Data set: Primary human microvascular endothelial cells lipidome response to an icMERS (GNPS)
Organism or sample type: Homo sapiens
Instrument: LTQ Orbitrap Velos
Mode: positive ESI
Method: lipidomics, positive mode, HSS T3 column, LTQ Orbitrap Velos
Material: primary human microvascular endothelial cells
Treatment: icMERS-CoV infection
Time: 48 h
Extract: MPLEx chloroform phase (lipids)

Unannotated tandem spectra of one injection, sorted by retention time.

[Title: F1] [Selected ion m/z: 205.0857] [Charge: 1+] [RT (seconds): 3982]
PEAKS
(149.1328,10000)
(135.1174,8682)
(205.0885,7131)
(123.1171,6342)
(161.1861,4621)

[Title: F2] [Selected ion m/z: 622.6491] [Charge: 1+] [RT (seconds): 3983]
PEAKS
(622.6497,10000)
(323.3311,3013)
(267.2683,1780)
(604.6415,423)
(593.6432,203)
(300.3262,158)
(295.2995,152)
(356.3887,137)
(324.3354,135)

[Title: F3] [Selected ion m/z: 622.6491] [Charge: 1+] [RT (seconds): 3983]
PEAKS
(323.3424,10000)
(604.7268,4316)
(267.3157,4072)
(605.7835,1027)
(356.4222,821)
(300.3736,819)
(593.7482,732)
(603.7246,468)
(352.4163,412)

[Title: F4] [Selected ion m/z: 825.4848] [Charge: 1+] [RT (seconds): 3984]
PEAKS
(713.4325,10000)
(184.0733,5552)
(657.3694,3259)
(769.4983,1615)
(587.2925,1525)
(531.2297,530)
(124.9998,499)
(601.3106,486)
(185.0771,417)

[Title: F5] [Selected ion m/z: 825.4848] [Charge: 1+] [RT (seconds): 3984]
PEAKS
(808.3527,10000)
(451.4697,8130)
(769.5515,4934)
(806.8135,889)
(699.4353,629)
(713.5052,505)

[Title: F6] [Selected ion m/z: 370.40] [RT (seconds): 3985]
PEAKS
(314.3551,10000)
(352.4358,7157)
(300.3515,5723)
(282.3136,482)

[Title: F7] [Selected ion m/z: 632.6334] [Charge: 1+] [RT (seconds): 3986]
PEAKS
(614.6664,10000)
(602.7324,1561)
(282.2974,656)
(368.4396,483)

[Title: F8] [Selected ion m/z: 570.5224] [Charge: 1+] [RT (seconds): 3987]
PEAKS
(246.1853,10000)
(570.5236,3677)
(540.5141,1102)
(484.4510,1086)

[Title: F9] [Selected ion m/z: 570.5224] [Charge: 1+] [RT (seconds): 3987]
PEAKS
(246.1855,10000)
(484.4667,3879)
(540.5258,3798)
(498.4921,1286)
(526.5516,1199)
(512.4717,940)
(247.1760,470)
(332.3081,457)
(552.5842,412)

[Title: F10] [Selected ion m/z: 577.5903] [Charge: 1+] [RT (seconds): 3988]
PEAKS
(559.6312,10000)
(558.6368,1705)
(519.5854,1604)
(541.6225,1305)
(560.6256,1141)
(527.5574,675)
(545.5986,647)
(535.5638,504)

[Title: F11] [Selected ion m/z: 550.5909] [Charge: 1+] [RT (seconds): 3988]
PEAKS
(550.5884,10000)
(300.3261,1851)
(294.3156,477)
(284.2950,471)
(296.3313,311)
(532.5856,264)
(97.1009,123)
(123.1168,106)
(282.3156,101)
(111.1167,96)
(322.3468,95)
(452.4843,89)
(328.3575,76)

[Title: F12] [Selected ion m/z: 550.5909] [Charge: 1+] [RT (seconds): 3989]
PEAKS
(300.3317,10000)
(532.5935,4860)
(294.3056,1856)
(533.5912,1557)
(284.3204,1394)
(296.3614,955)
(452.4920,877)
(531.6544,590)
(282.3186,486)

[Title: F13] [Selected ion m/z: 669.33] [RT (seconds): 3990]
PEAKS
(651.6455,10000)
(650.7201,8155)
(426.4020,3174)
(468.4838,2288)
(652.3245,2165)
(440.4220,2140)
(380.4367,2038)
(295.2822,1782)
(454.4548,1611)
(469.4694,1266)
(524.6195,1216)
(408.4873,1144)
(352.4272,1104)
(324.3456,1026)

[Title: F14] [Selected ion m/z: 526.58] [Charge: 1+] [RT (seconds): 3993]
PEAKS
(507.7507,10000)
(508.7088,1140)

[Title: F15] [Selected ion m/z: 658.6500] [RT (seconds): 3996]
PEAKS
(640.6951,10000)
(264.2894,5410)
(628.6995,1428)
(282.2553,490)

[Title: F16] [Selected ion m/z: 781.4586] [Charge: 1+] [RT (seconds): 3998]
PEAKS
(407.3826,10000)
(389.4203,4717)
(763.8019,2368)
(764.4984,1965)
(339.9768,1694)
(725.6416,1637)
(762.8067,811)

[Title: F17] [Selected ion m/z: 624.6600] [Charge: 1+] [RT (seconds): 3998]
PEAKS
(624.6642,10000)
(356.3891,2068)
(300.3262,1715)
(267.2684,383)
(268.2719,375)
(324.3346,326)
(323.3311,245)
(606.6553,217)
(357.3923,206)
(97.1010,133)
(301.3297,125)
(352.3945,113)
(328.3575,112)
(296.3310,93)

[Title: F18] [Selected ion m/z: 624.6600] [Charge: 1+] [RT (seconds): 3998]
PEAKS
(356.4282,10000)
(324.3921,1910)
(267.3133,1771)
(606.7514,1723)
(268.3262,1469)
(605.7177,693)
(357.4193,402)

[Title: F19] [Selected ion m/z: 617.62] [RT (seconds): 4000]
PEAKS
(599.6277,10000)
(581.6150,1276)
(265.2476,1027)
(559.5842,903)
(351.3157,799)
(393.2981,754)
(421.3770,736)
(598.6959,708)
(600.5984,695)
(379.3592,690)
(449.4129,669)
(309.3000,657)
(561.5532,645)
(323.3054,639)

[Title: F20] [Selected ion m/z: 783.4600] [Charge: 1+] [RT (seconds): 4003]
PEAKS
(407.3964,10000)
(409.4363,8403)
(408.4381,6035)
(766.4541,5713)
(389.4096,4915)
(391.4298,2993)
(765.3146,2277)
(390.4374,1993)
(342.0384,1799)
(340.0073,1678)
(340.9904,1230)
(307.3733,605)

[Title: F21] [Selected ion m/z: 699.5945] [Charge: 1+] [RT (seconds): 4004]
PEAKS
(429.3315,10000)
(357.3107,4475)
(681.6729,4065)
(375.2777,1449)
(269.2993,538)
(680.9941,524)

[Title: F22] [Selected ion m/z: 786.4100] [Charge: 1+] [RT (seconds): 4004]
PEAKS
(184.0733,10000)
(786.4122,1616)
(313.2739,544)
(395.3515,485)

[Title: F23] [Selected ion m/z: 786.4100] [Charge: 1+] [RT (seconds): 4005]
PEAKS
(767.8717,10000)
(768.8117,9974)
(184.0484,4534)
(392.3691,4140)
(474.3961,3391)
(699.6249,3148)
(409.4385,2886)
(391.4353,1701)
(726.8463,1458)
(725.9051,1384)
(728.8738,1161)
(448.4890,1069)
(769.7180,988)
(727.8497,963)

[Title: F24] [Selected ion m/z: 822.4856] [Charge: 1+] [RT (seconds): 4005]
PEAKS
(184.0734,10000)

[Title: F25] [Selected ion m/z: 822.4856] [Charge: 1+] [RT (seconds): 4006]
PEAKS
(804.9259,10000)
(549.4777,8707)
(605.5968,8539)
(184.0489,5978)
(495.4158,5167)
(521.5454,3880)
(577.5641,3346)
(467.3004,2894)
(523.5214,2773)
(787.8651,2531)
(803.9426,2415)
(633.6530,2410)
(805.8076,2350)
(735.7350,1400)

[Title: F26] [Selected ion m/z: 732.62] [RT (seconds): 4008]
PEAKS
(184.0733,10000)
(120.9952,6001)
(193.0162,1746)
(102.9846,1394)
(714.7185,978)
(732.6124,943)
(464.4451,581)
(308.3317,515)
(97.1010,490)

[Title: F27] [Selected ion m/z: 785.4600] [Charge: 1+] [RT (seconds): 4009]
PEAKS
(409.4255,10000)
(767.8048,7881)
(408.4493,6968)
(768.4790,4775)
(391.4126,4253)
(766.8378,3428)
(407.5020,3364)
(410.4290,2810)
(342.0405,2391)
(749.8699,1385)
(727.7895,1123)
(343.0327,823)
(726.9344,728)
(644.7034,612)

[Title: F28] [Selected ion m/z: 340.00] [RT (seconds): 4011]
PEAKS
(340.0046,10000)
(276.0425,2109)
(130.9913,1287)
(196.9830,545)
(218.9851,262)
(104.0160,211)
(121.0191,185)
(263.0113,139)
(216.9891,122)
(124.0225,112)
(230.0206,101)
(91.0082,100)
(105.0236,87)

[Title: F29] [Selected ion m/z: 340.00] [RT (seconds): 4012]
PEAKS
(276.0632,10000)
(322.3197,2863)
(263.0345,2078)
(219.0889,1324)
(104.0807,1313)
(304.3294,803)
(323.3698,721)
(321.2326,588)
(280.2225,556)
(123.1578,536)
(266.3162,498)
(121.1526,460)
(131.0741,435)
(196.9430,404)

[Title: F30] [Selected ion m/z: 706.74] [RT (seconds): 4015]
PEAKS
(689.7506,10000)
(688.8623,5571)
(671.8403,1320)
(184.0363,768)
(648.8405,576)
(643.7626,548)
(687.9820,536)
(670.7637,486)
(674.8466,479)
(646.7699,469)
